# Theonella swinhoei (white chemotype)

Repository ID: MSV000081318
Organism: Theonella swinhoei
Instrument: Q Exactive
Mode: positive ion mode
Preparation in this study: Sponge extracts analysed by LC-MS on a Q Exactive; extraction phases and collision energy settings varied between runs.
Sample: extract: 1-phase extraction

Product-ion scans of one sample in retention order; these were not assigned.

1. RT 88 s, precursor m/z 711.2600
intense, above 25% of base peak: 675.2901, 711.2642
moderate, 5-25%: 657.2777
faint, below 5%: 159.0474, 639.2690, 676.2910, 677.2825, 693.2567, 694.2487, 709.2794

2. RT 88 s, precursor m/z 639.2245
intense, above 25% of base peak: 601.2571, 637.2290, 639.2247
moderate, 5-25%: 565.2291, 587.2094, 602.2574, 603.2597, 619.2141
faint, below 5%: 92.0843, 583.2410

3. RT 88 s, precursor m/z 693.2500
intense, above 25% of base peak: 693.2563
moderate, 5-25%: 92.0844, 657.2725, 675.2571, 691.3108
faint, below 5%: 90.9769, 226.0475, 286.1293, 291.8989, 659.2664

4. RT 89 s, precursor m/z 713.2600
intense, above 25% of base peak: 675.2852, 711.2646, 713.2648
moderate, 5-25%: 74.8952, 92.0846, 159.0466, 334.3593, 676.2881, 709.6567

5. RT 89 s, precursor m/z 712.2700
intense, above 25% of base peak: 675.2910, 712.2660
moderate, 5-25%: 94.0782, 101.0602, 121.1038, 159.0473, 300.7773, 372.0620, 676.2905, 693.2548

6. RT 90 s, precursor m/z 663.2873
intense, above 25% of base peak: 663.2891
moderate, 5-25%: 92.0841, 106.9962, 159.0471, 177.0575, 627.2732, 645.2773, 661.2695
faint, below 5%: 57.0343

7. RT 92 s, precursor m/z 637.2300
intense, above 25% of base peak: 637.2274
moderate, 5-25%: 601.2593, 619.2155
faint, below 5%: 101.0603, 335.2817, 426.1021, 565.2275, 583.2339, 602.2581, 635.2291

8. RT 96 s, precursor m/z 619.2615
intense, above 25% of base peak: 619.2640
moderate, 5-25%: 308.6913, 327.7515, 583.2387, 601.2537
faint, below 5%: 64.0227, 64.9297, 254.0631, 315.9097, 319.0638

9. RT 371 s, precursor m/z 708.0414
intense, above 25% of base peak: 185.0922, 190.0512
moderate, 5-25%: 92.0913, 141.1025, 160.0607, 168.0694, 196.0756, 203.1038, 218.0570, 302.0189

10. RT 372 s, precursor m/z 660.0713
intense, above 25% of base peak: 190.0513
moderate, 5-25%: 130.9780, 168.0692, 176.0351, 191.0541, 196.0755, 218.0563
faint, below 5%: 118.0863, 192.0469, 345.9847

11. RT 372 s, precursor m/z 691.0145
intense, above 25% of base peak: 190.0512
moderate, 5-25%: 141.1030, 160.0607, 168.0694, 176.0360, 184.8839, 196.0756, 218.0574, 303.0267, 355.2904

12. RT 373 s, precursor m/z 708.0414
intense, above 25% of base peak: 168.0689, 185.0928, 190.0515, 218.0576
moderate, 5-25%: 113.1079, 141.1024, 196.0750, 203.1029, 302.0200, 303.0272

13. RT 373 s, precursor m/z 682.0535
intense, above 25% of base peak: 168.0696, 190.0512, 218.0583
moderate, 5-25%: 176.0354, 201.0311
faint, below 5%: 130.9776, 140.0679, 191.0546, 196.0763, 345.9835

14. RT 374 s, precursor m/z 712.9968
intense, above 25% of base peak: 190.0512, 218.0573
moderate, 5-25%: 92.0840, 168.0696, 176.0349, 222.0700, 322.1209, 324.0003, 354.9297, 628.0521

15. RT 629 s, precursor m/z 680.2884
intense, above 25% of base peak: 181.1014, 209.0965, 226.1230
moderate, 5-25%: 92.0837, 97.0529, 120.0810, 166.0774, 184.1118, 207.1160, 227.1267

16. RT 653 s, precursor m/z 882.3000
intense, above 25% of base peak: 212.0074, 214.0052, 225.0916
moderate, 5-25%: 161.0918, 197.0958, 207.1127, 242.1177, 340.1609, 536.4290, 541.6656

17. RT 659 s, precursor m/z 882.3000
intense, above 25% of base peak: 212.0075, 214.0051
moderate, 5-25%: 131.0857, 161.0918, 197.0965, 207.1133, 224.1075, 225.0909, 242.1169, 340.1590

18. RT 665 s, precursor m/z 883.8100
intense, above 25% of base peak: 212.0073, 214.0054, 225.0914
moderate, 5-25%: 197.0969, 201.1028, 207.1131, 224.1077, 242.1170, 340.1629, 368.1563

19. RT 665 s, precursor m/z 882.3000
intense, above 25% of base peak: 207.1135, 212.0073, 214.0050, 225.0912
moderate, 5-25%: 161.0922, 197.0963, 213.0101, 224.1073, 242.1175, 340.1618

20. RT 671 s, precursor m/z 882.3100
intense, above 25% of base peak: 207.1135, 212.0072, 214.0050, 225.0911
moderate, 5-25%: 161.0918, 197.0963, 213.0109, 224.1073, 242.1177, 368.1561

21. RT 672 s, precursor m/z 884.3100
intense, above 25% of base peak: 212.0074, 214.0050, 225.0907
moderate, 5-25%: 197.0965, 207.1134, 213.0105, 215.0084, 224.1064, 242.1175, 340.1616

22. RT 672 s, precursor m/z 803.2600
intense, above 25% of base peak: 120.0813, 209.0961, 212.0070, 214.0054
moderate, 5-25%: 181.1008, 201.1025, 207.1142, 213.0090, 492.2216, 743.1952

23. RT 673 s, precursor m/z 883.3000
intense, above 25% of base peak: 207.1132, 212.0072, 214.0051, 225.0920
moderate, 5-25%: 161.0927, 197.0965, 215.0082, 224.1072, 242.1179, 340.1617

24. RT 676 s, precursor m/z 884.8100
intense, above 25% of base peak: 212.0070, 214.0051, 225.0910
moderate, 5-25%: 197.0967, 207.1133, 215.0087, 224.1075, 242.1181, 340.1617, 368.1554

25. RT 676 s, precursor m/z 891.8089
intense, above 25% of base peak: 207.1126, 212.0070, 214.0050, 240.1018
moderate, 5-25%: 190.0994, 197.0966, 204.1752, 224.1069, 225.0911, 340.1609

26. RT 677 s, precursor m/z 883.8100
intense, above 25% of base peak: 212.0073, 214.0052, 225.0914
moderate, 5-25%: 196.1119, 197.0961, 207.1128, 209.0965, 224.1070, 242.1179, 340.1628

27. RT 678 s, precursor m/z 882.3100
intense, above 25% of base peak: 207.1132, 212.0071, 214.0053, 225.0911
moderate, 5-25%: 161.0920, 196.1126, 197.0963, 200.1070, 224.1074, 242.1171

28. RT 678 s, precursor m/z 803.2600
intense, above 25% of base peak: 120.0813, 209.0965, 212.0073, 214.0049
moderate, 5-25%: 166.0784, 181.1019, 201.1031, 207.1132, 215.0069, 654.2211

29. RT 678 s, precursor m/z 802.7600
intense, above 25% of base peak: 120.0813, 209.0967, 212.0076, 214.0049
moderate, 5-25%: 121.0844, 166.0774, 181.1015, 207.1131, 213.0112, 226.1234

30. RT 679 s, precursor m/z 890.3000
intense, above 25% of base peak: 207.1139, 212.0069, 214.0056, 240.1021
moderate, 5-25%: 161.0925, 224.1063, 225.0930, 263.9565, 533.6772, 728.9938

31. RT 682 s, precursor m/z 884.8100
intense, above 25% of base peak: 212.0072, 214.0051
moderate, 5-25%: 169.1011, 197.0962, 207.1135, 209.0963, 215.0084, 224.1070, 225.0910, 242.1172

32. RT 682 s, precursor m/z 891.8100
intense, above 25% of base peak: 212.0072, 214.0048, 240.1021
moderate, 5-25%: 161.0919, 197.0961, 207.1134, 215.0078, 224.1070, 225.0909, 368.3019

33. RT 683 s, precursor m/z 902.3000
intense, above 25% of base peak: 212.0072, 214.0049
moderate, 5-25%: 197.0964, 207.1135, 225.0917, 326.6945, 385.0019, 688.2607

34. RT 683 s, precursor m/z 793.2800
intense, above 25% of base peak: 120.0812, 181.1014, 209.0964, 212.0065
moderate, 5-25%: 166.0783, 194.0729, 214.0052, 226.1229, 421.3023, 624.8662

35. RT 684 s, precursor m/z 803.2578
intense, above 25% of base peak: 120.0812, 181.1022, 209.0966, 212.0073, 214.0055
moderate, 5-25%: 121.0845, 165.0686, 166.0786, 201.1021, 207.1127

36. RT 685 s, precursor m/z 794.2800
intense, above 25% of base peak: 120.0812, 181.1013, 209.0962
moderate, 5-25%: 165.0684, 166.0775, 210.0984, 212.0068, 214.0053, 341.1194, 740.6517

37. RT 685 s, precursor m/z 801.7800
intense, above 25% of base peak: 120.0813, 181.1016, 209.0965, 212.0080, 214.0052
moderate, 5-25%: 166.0782, 201.1021, 207.1127, 210.1001, 226.1229

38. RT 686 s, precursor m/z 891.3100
intense, above 25% of base peak: 207.1129, 212.0072, 214.0051, 240.1018
moderate, 5-25%: 197.0962, 201.1030, 224.0084, 224.1074, 225.0914, 340.1632

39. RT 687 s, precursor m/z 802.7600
intense, above 25% of base peak: 120.0812, 181.1009, 209.0962, 212.0075, 214.0048
moderate, 5-25%: 165.0687, 166.0780, 207.1133, 210.0992, 226.1228

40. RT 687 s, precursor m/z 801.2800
intense, above 25% of base peak: 120.0812, 181.1013, 209.0964, 212.0070, 214.0053
moderate, 5-25%: 166.0778, 201.1021, 207.1138, 210.0997, 226.1232

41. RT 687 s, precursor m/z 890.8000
intense, above 25% of base peak: 207.1133, 212.0071, 214.0051, 240.1018
moderate, 5-25%: 161.0921, 189.0872, 212.1069, 224.1078, 225.0907, 676.6519

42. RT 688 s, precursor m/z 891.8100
intense, above 25% of base peak: 212.0073, 214.0054, 225.0909, 240.1009
moderate, 5-25%: 141.0660, 197.0974, 201.1025, 207.1133, 212.1081, 224.1073

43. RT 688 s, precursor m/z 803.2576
intense, above 25% of base peak: 120.0812, 181.1013, 209.0965, 212.0071, 214.0052
moderate, 5-25%: 165.0686, 166.0779, 207.1138, 210.0999, 226.1228

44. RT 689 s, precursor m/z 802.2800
intense, above 25% of base peak: 120.0812, 181.1016, 209.0963, 212.0071, 214.0052
moderate, 5-25%: 121.0844, 166.0781, 207.1133, 210.0996, 226.1228

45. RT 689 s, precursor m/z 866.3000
intense, above 25% of base peak: 120.0810, 166.0782, 181.1014, 209.0961
moderate, 5-25%: 165.0701, 191.0857, 194.0724, 210.0994, 212.0072, 226.1235

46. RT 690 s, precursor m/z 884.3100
intense, above 25% of base peak: 209.0964, 212.0074, 214.0051
moderate, 5-25%: 161.0923, 181.1014, 197.0967, 207.1129, 225.0910, 242.1179, 340.1612

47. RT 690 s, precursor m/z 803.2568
intense, above 25% of base peak: 120.0812, 181.1011, 209.0964, 212.0071, 214.0050
moderate, 5-25%: 121.0844, 165.0684, 166.0784, 210.0996, 226.1230

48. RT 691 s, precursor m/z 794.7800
intense, above 25% of base peak: 120.0813, 166.0780, 181.1013, 209.0962
moderate, 5-25%: 165.0688, 194.0735, 210.0994, 212.0079, 214.0052, 226.1227

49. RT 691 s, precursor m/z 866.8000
intense, above 25% of base peak: 120.0809, 165.0700, 166.0781, 181.1014, 209.0963
moderate, 5-25%: 184.1125, 194.0732, 210.0995, 212.0078, 226.1223

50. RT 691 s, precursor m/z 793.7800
intense, above 25% of base peak: 120.0813, 166.0781, 181.1013, 209.0965
moderate, 5-25%: 165.0692, 210.0996, 212.0075, 214.0052, 226.1228, 236.0672

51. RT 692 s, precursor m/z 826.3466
intense, above 25% of base peak: 120.0810, 166.0782, 181.1013, 209.0966
moderate, 5-25%: 165.0701, 191.0860, 194.0732, 210.0990, 214.0046, 226.1228

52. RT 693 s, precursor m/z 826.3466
intense, above 25% of base peak: 120.0814, 166.0780, 181.1014, 209.0964
moderate, 5-25%: 165.0700, 191.0856, 194.0731, 210.0997, 226.1232, 747.0118

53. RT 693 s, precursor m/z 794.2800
intense, above 25% of base peak: 120.0812, 181.1015, 209.0965
moderate, 5-25%: 165.0685, 166.0776, 210.1000, 212.0066, 214.0050, 226.1229, 341.1204

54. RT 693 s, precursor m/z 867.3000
intense, above 25% of base peak: 165.0702, 166.0783, 181.1016, 209.0966
moderate, 5-25%: 120.0809, 182.1045, 194.0717, 210.0999, 212.0071, 340.1631

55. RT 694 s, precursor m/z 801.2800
intense, above 25% of base peak: 120.0812, 181.1013, 209.0965, 212.0073
moderate, 5-25%: 165.0692, 166.0778, 194.0731, 210.0994, 214.0049, 226.1232

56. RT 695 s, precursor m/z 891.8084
intense, above 25% of base peak: 207.1135, 212.0075, 214.0052, 240.1026
moderate, 5-25%: 161.0925, 197.0960, 215.0081, 224.1069, 225.0908, 242.1175

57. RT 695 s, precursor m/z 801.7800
intense, above 25% of base peak: 120.0812, 166.0780, 181.1013, 209.0964, 212.0070, 214.0057
moderate, 5-25%: 165.0687, 194.0729, 210.0998, 226.1227

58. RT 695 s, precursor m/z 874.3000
intense, above 25% of base peak: 166.0780, 181.1014, 209.0963, 212.0079
moderate, 5-25%: 165.0701, 194.0730, 210.0996, 214.0048, 226.1230, 340.1620

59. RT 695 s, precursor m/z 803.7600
intense, above 25% of base peak: 120.0812, 181.1016, 209.0965
moderate, 5-25%: 165.0694, 166.0783, 194.0729, 210.1000, 212.0072, 214.0054, 226.1229

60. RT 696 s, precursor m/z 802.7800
intense, above 25% of base peak: 120.0812, 181.1014, 209.0964, 212.0074, 214.0055
moderate, 5-25%: 165.0690, 166.0783, 210.1005, 211.0826, 226.1227

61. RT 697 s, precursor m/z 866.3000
intense, above 25% of base peak: 165.0703, 166.0782, 181.1015, 209.0965
moderate, 5-25%: 120.0814, 191.0857, 194.0730, 210.1000, 212.0068, 226.1222

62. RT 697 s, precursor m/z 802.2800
intense, above 25% of base peak: 120.0813, 181.1015, 209.0964, 212.0079, 214.0053
moderate, 5-25%: 165.0691, 166.0780, 194.0730, 210.1006, 226.1233

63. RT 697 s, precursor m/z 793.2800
intense, above 25% of base peak: 120.0812, 181.1014, 209.0965
moderate, 5-25%: 165.0686, 166.0777, 194.0725, 210.0998, 212.0073, 214.0053, 226.1226

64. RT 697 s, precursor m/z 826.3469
intense, above 25% of base peak: 166.0779, 181.1013, 209.0962
moderate, 5-25%: 120.0810, 165.0702, 182.1050, 184.1119, 194.0733, 210.0999, 226.1234

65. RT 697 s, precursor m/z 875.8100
intense, above 25% of base peak: 165.0702, 166.0778, 181.1016, 209.0964
moderate, 5-25%: 191.0855, 194.0731, 210.0997, 212.0073, 214.0056, 226.1232

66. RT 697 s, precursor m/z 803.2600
intense, above 25% of base peak: 120.0813, 181.1014, 209.0963, 214.0052
moderate, 5-25%: 165.0700, 166.0781, 194.0732, 210.1005, 212.0071, 226.1228

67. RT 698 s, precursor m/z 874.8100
intense, above 25% of base peak: 166.0781, 181.1015, 209.0965
moderate, 5-25%: 165.0700, 184.1123, 194.0733, 210.0999, 212.0075, 214.0046, 226.1228

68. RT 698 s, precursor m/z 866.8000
intense, above 25% of base peak: 165.0700, 166.0781, 181.1015, 209.0964
moderate, 5-25%: 120.0812, 182.1048, 191.0857, 194.0727, 210.0999, 226.1223

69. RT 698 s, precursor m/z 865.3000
intense, above 25% of base peak: 165.0701, 166.0780, 181.1015, 209.0965
moderate, 5-25%: 120.0810, 182.1049, 184.1125, 194.0728, 210.0991, 226.1231

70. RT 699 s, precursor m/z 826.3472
intense, above 25% of base peak: 165.0703, 166.0782, 181.1015, 209.0963
moderate, 5-25%: 120.0813, 182.1051, 191.0862, 194.0730, 210.0997, 226.1231

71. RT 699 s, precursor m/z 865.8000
intense, above 25% of base peak: 165.0701, 166.0779, 181.1014, 209.0963
moderate, 5-25%: 120.0813, 191.0854, 194.0728, 210.1007, 212.0069, 226.1225

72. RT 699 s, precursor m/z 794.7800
intense, above 25% of base peak: 120.0813, 181.1015, 209.0965
moderate, 5-25%: 165.0700, 166.0781, 194.0732, 210.1000, 211.0828, 214.0056, 226.1226

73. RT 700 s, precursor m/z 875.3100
intense, above 25% of base peak: 165.0702, 166.0782, 181.1015, 209.0965
moderate, 5-25%: 182.1056, 194.0732, 210.0999, 212.0077, 214.0050, 226.1225

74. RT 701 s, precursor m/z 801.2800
intense, above 25% of base peak: 120.0812, 166.0781, 181.1014, 209.0964
moderate, 5-25%: 165.0692, 194.0727, 210.1001, 212.0072, 214.0052, 226.1229

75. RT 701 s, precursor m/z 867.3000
intense, above 25% of base peak: 165.0700, 166.0781, 181.1015, 209.0965
moderate, 5-25%: 120.0813, 182.1048, 191.0854, 194.0729, 210.0997, 226.1231

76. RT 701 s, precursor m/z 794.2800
intense, above 25% of base peak: 120.0813, 181.1014, 209.0966
moderate, 5-25%: 165.0688, 166.0782, 194.0732, 210.1005, 214.0051, 219.0918, 226.1223

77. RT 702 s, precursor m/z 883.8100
intense, above 25% of base peak: 165.0701, 166.0779, 181.1016, 209.0966, 212.0070, 214.0054, 224.1071, 225.0915
moderate, 5-25%: 207.1131, 226.1230

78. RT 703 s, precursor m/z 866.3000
intense, above 25% of base peak: 165.0702, 166.0780, 181.1015, 209.0965
moderate, 5-25%: 120.0813, 182.1048, 191.0859, 194.0730, 210.0999, 226.1226

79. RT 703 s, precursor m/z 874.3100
intense, above 25% of base peak: 165.0702, 166.0781, 181.1015, 209.0964
moderate, 5-25%: 191.0856, 194.0730, 210.1004, 212.0072, 214.0049, 226.1228

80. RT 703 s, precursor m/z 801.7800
intense, above 25% of base peak: 120.0813, 181.1017, 209.0965
moderate, 5-25%: 165.0690, 166.0782, 194.0731, 210.1003, 212.0068, 214.0049, 226.1226

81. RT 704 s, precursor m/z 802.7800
intense, above 25% of base peak: 120.0813, 166.0780, 181.1014, 209.0966
moderate, 5-25%: 165.0699, 194.0731, 210.1003, 212.0072, 214.0053, 226.1232

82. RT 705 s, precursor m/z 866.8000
intense, above 25% of base peak: 165.0702, 166.0780, 181.1014, 209.0964
moderate, 5-25%: 120.0814, 182.1052, 191.0860, 194.0730, 210.0997, 226.1230

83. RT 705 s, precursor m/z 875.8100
intense, above 25% of base peak: 165.0700, 166.0780, 181.1015, 209.0964
moderate, 5-25%: 182.1055, 191.0859, 194.0730, 210.1000, 214.0052, 226.1229

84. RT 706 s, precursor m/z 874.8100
intense, above 25% of base peak: 166.0780, 181.1015, 209.0965
moderate, 5-25%: 165.0702, 182.1051, 191.0856, 194.0732, 210.0999, 214.0053, 226.1225

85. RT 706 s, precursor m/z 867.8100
intense, above 25% of base peak: 165.0700, 166.0779, 181.1014, 209.0964
moderate, 5-25%: 120.0812, 182.1048, 191.0857, 194.0729, 210.0998, 226.1226

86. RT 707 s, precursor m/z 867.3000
intense, above 25% of base peak: 165.0701, 166.0779, 181.1014, 209.0964
moderate, 5-25%: 120.0812, 182.1049, 191.0856, 194.0729, 210.0997, 226.1229

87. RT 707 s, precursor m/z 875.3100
intense, above 25% of base peak: 165.0701, 166.0779, 181.1014, 209.0964
moderate, 5-25%: 182.1051, 191.0856, 194.0730, 210.0995, 219.0914, 226.1228

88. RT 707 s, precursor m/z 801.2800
intense, above 25% of base peak: 120.0812, 166.0780, 181.1014, 209.0964
moderate, 5-25%: 165.0691, 194.0732, 210.1004, 212.0074, 214.0044, 226.1227

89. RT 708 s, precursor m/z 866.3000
intense, above 25% of base peak: 165.0702, 166.0781, 181.1015, 209.0965
moderate, 5-25%: 120.0813, 182.1051, 191.0857, 194.0730, 210.0999, 226.1232

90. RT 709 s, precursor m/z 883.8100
intense, above 25% of base peak: 166.0779, 181.1015, 209.0964, 214.0052
moderate, 5-25%: 165.0702, 194.0731, 210.0999, 212.0071, 224.1072, 226.1227

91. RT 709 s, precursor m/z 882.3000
intense, above 25% of base peak: 166.0780, 181.1015, 209.0965, 212.0073, 214.0052
moderate, 5-25%: 165.0702, 194.0732, 210.0999, 224.1072, 226.1229

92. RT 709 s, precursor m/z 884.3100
intense, above 25% of base peak: 166.0779, 181.1015, 209.0965, 214.0051
moderate, 5-25%: 165.0702, 194.0729, 210.0996, 212.0072, 224.1073, 226.1228

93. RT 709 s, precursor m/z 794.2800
intense, above 25% of base peak: 120.0812, 166.0782, 181.1015, 209.0964
moderate, 5-25%: 165.0698, 182.1050, 191.0858, 194.0728, 210.1004, 226.1229

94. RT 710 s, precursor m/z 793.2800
intense, above 25% of base peak: 120.0812, 166.0778, 181.1014, 209.0964
moderate, 5-25%: 165.0698, 194.0726, 210.1000, 212.0076, 226.1226
faint, below 5%: 191.0854

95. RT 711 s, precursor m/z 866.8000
intense, above 25% of base peak: 165.0702, 166.0780, 181.1014, 209.0964
moderate, 5-25%: 120.0813, 182.1049, 191.0857, 194.0730, 210.0998, 226.1227

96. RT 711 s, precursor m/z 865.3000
intense, above 25% of base peak: 165.0701, 166.0779, 181.1014, 209.0964
moderate, 5-25%: 120.0813, 182.1048, 191.0856, 194.0730, 210.0997, 226.1228

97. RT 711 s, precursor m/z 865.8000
intense, above 25% of base peak: 165.0701, 166.0780, 181.1014, 209.0964
moderate, 5-25%: 120.0812, 182.1049, 191.0858, 194.0729, 210.0997, 226.1229

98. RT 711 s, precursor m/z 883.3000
intense, above 25% of base peak: 165.0701, 166.0780, 181.1014, 209.0965
moderate, 5-25%: 194.0729, 210.0997, 212.0072, 214.0049, 224.1074, 226.1226

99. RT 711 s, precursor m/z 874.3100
intense, above 25% of base peak: 165.0701, 166.0779, 181.1014, 209.0963
moderate, 5-25%: 182.1050, 191.0857, 194.0730, 210.0997, 212.0068, 226.1228

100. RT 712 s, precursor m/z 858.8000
intense, above 25% of base peak: 165.0703, 166.0780, 181.1015, 209.0964
moderate, 5-25%: 120.0813, 182.1049, 191.0851, 194.0728, 210.0994, 226.1223

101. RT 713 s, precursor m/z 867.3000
intense, above 25% of base peak: 165.0702, 166.0779, 181.1014, 209.0964
moderate, 5-25%: 120.0812, 182.1049, 191.0858, 194.0729, 210.0997, 226.1228

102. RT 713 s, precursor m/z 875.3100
intense, above 25% of base peak: 165.0702, 166.0780, 181.1015, 209.0965
moderate, 5-25%: 182.1050, 184.1124, 191.0858, 194.0731, 210.0999, 226.1229

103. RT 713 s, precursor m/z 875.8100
intense, above 25% of base peak: 165.0702, 166.0780, 181.1015, 209.0965
moderate, 5-25%: 167.0822, 182.1050, 191.0856, 194.0731, 210.1000, 226.1230

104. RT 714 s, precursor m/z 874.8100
intense, above 25% of base peak: 165.0702, 166.0780, 181.1014, 209.0964
moderate, 5-25%: 182.1051, 191.0858, 194.0729, 210.0998, 226.1229, 340.1617

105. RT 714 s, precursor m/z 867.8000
intense, above 25% of base peak: 165.0702, 166.0780, 181.1015, 209.0965
moderate, 5-25%: 120.0813, 182.1049, 191.0856, 194.0730, 210.0998, 226.1229

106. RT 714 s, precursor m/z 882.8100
intense, above 25% of base peak: 166.0781, 181.1015, 209.0965
moderate, 5-25%: 165.0703, 191.0858, 194.0730, 210.0998, 212.0071, 214.0051, 226.1228

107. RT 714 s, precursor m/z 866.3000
intense, above 25% of base peak: 165.0702, 166.0780, 181.1014, 209.0964
moderate, 5-25%: 120.0813, 182.1050, 191.0856, 194.0729, 210.0997, 226.1228

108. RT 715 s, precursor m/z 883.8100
intense, above 25% of base peak: 166.0780, 181.1014, 209.0964
moderate, 5-25%: 165.0701, 191.0859, 194.0729, 210.0997, 212.0070, 214.0051, 226.1229

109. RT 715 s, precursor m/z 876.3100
intense, above 25% of base peak: 165.0701, 166.0779, 181.1014, 209.0964
moderate, 5-25%: 182.1049, 191.0858, 194.0730, 210.0997, 214.0050, 226.1229

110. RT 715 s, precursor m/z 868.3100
intense, above 25% of base peak: 165.0702, 166.0780, 181.1015, 209.0965
moderate, 5-25%: 120.0813, 182.1050, 191.0858, 194.0730, 210.0999, 226.1231

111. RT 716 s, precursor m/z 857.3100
intense, above 25% of base peak: 165.0703, 166.0779, 181.1015, 209.0965
moderate, 5-25%: 120.0813, 191.0854, 194.0732, 210.0999, 219.0919, 226.1231

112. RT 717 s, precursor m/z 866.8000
intense, above 25% of base peak: 165.0701, 166.0779, 181.1013, 209.0963
moderate, 5-25%: 120.0812, 182.1049, 191.0857, 194.0730, 210.0997, 226.1228

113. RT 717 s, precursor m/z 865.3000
intense, above 25% of base peak: 165.0701, 166.0780, 181.1014, 209.0964
moderate, 5-25%: 120.0812, 182.1049, 191.0857, 194.0729, 210.0997, 226.1228

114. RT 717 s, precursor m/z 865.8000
intense, above 25% of base peak: 165.0702, 166.0780, 181.1014, 209.0964
moderate, 5-25%: 120.0813, 182.1049, 191.0858, 194.0730, 210.0998, 226.1228

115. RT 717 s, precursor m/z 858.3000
intense, above 25% of base peak: 165.0702, 166.0780, 181.1014, 209.0964
moderate, 5-25%: 120.0813, 191.0857, 194.0730, 210.0998, 219.0924, 226.1227

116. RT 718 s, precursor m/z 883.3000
intense, above 25% of base peak: 165.0701, 166.0779, 181.1014, 209.0963
moderate, 5-25%: 182.1051, 191.0857, 194.0729, 210.0997, 214.0051, 226.1229

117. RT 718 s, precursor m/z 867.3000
intense, above 25% of base peak: 165.0701, 166.0780, 181.1014, 209.0964
moderate, 5-25%: 120.0813, 182.1050, 191.0858, 194.0729, 210.0998, 226.1228

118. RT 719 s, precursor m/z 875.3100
intense, above 25% of base peak: 165.0703, 166.0780, 181.1015, 209.0965
moderate, 5-25%: 182.1050, 191.0857, 194.0730, 210.0998, 219.0921, 226.1229
